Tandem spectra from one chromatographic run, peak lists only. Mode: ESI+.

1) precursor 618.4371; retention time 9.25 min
87.051,480
89.066,476
99.086,313
115.081,348
117.096,999
133.091,413
157.125,268
175.139,655
233.179,387
313.200,234
331.212,217
361.222,218
389.253,511
391.237,215
405.247,410
419.263,258
447.294,470
449.273,271
454.288,310
491.319,227
505.333,359
521.331,241
535.340,212
563.376,344
595.358,236
615.407,383
615.742,271
616.077,235

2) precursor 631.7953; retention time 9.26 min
89.066,194
99.085,224
115.080,290
117.097,831
133.092,405
144.082,213
157.126,285
175.137,459
177.117,308
233.180,283
331.210,202
349.184,335
371.242,246
389.252,652
407.229,311
447.291,999
465.270,219
476.298,211
505.337,576
506.338,201
523.310,258
563.376,574
581.350,309
607.403,191
621.420,474
629.415,465
629.745,486
630.085,350

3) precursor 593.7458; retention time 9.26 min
87.051,285
89.063,274
103.045,441
115.082,339
117.097,886
157.109,334
157.126,453
175.137,696
233.179,329
331.214,409
371.245,257
388.233,315
389.256,680
405.210,447
417.245,252
446.273,293
447.296,791
463.250,387
475.284,261
505.339,568
521.291,319
563.380,651
576.054,274
579.339,452
590.730,581
591.064,999
591.398,626
591.729,315

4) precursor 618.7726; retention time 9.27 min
87.050,300
89.065,326
99.086,414
115.080,262
117.096,999
133.090,390
157.127,305
175.137,649
177.116,225
233.179,301
255.161,204
313.200,211
331.213,258
363.201,270
367.223,212
371.243,252
389.253,720
421.242,251
425.262,260
433.281,199
447.294,645
483.305,248
491.319,232
505.335,529
537.325,264
563.377,585
595.365,349
615.738,189

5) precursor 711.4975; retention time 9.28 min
87.050,251
89.066,263
99.086,343
115.080,263
117.095,999
133.091,676
157.127,399
166.094,235
175.137,682
177.115,377
233.178,419
393.212,204
405.252,166
447.286,186
449.273,209
477.303,193
521.330,209
563.374,230
607.395,170
621.414,196
651.427,283
681.441,236
697.438,166
707.795,297
708.119,437
708.464,365
708.801,208
709.470,254

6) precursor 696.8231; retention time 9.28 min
87.050,350
89.066,269
99.086,481
115.080,243
117.096,999
133.091,666
144.081,201
151.091,236
157.127,281
175.138,566
177.118,388
233.179,337
389.251,193
391.234,198
447.290,242
449.277,231
477.303,190
505.327,189
507.316,202
565.358,196
595.365,184
625.381,185
639.402,183
667.425,252
681.441,254
693.455,318
693.792,369
694.121,276

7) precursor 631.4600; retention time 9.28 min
99.085,153
115.080,116
117.096,423
133.090,162
157.127,130
175.138,366
177.117,142
233.179,273
313.202,151
331.208,167
349.187,277
371.246,115
389.253,431
407.226,192
418.257,125
447.293,485
448.297,156
465.264,125
476.299,143
505.337,369
506.343,118
523.308,118
563.376,330
581.354,190
621.421,292
622.418,120
629.411,943
629.744,999

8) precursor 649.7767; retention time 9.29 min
87.050,238
99.086,270
103.044,319
115.081,299
117.097,728
133.092,457
175.138,543
233.177,299
313.200,290
331.212,332
371.242,230
382.226,234
389.252,885
393.212,401
411.248,228
447.297,999
448.301,225
498.313,286
505.335,818
506.341,338
527.334,304
556.352,327
563.379,733
564.380,379
567.333,349
621.422,715
625.378,356
648.198,303

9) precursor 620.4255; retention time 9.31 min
115.079,286
117.095,898
133.090,392
157.110,259
173.101,283
175.137,586
233.178,339
305.162,306
313.201,407
331.209,297
363.203,359
371.244,274
389.255,999
390.257,238
396.243,235
409.271,256
421.243,276
425.263,399
447.295,934
448.298,297
454.286,445
479.286,271
483.306,379
505.336,882
512.326,329
541.351,253
563.381,677
595.365,405

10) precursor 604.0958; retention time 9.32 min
87.049,241
89.065,264
99.085,332
115.081,342
117.096,934
133.091,432
151.088,270
157.128,277
175.137,717
177.115,281
233.178,354
313.203,479
319.175,392
331.211,331
377.217,502
380.247,240
389.251,901
432.274,261
435.261,445
447.293,999
448.299,246
461.292,300
493.301,329
505.335,920
506.344,298
551.340,357
563.376,560
600.729,261

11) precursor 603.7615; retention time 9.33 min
99.086,250
115.080,253
117.096,825
133.090,374
157.127,331
175.137,715
177.117,260
233.179,412
313.202,392
319.176,306
331.212,469
377.216,298
389.252,999
403.250,322
432.272,405
435.259,286
447.294,915
448.297,384
461.292,370
490.315,233
493.302,335
505.336,777
551.340,355
563.376,629
564.382,238
600.396,294
600.729,334
601.405,225

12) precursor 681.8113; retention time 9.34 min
87.050,424
89.065,416
99.086,566
115.080,559
117.096,999
133.090,731
157.128,395
175.137,795
177.119,397
233.179,483
349.187,238
371.244,241
375.233,250
389.252,281
405.248,253
419.265,355
447.294,579
463.288,251
505.332,346
535.346,254
563.377,339
579.370,242
621.417,283
637.412,319
653.408,237
678.777,373
679.114,402
679.446,562

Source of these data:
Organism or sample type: Mus musculus
Acquired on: impact
Preparation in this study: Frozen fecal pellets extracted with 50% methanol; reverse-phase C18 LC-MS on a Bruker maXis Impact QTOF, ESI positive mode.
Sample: extract: 50% methanol; infection phase: post; material: feces; latitude and longitude as deposited: 32.84 N, 117.26 W; treatment: Trypanosoma cruzi infection (CL+Luc); method: LC-MS C18 positive ESI, maXis Impact; health: Chagas disease (infected); time: day 17 post-infection
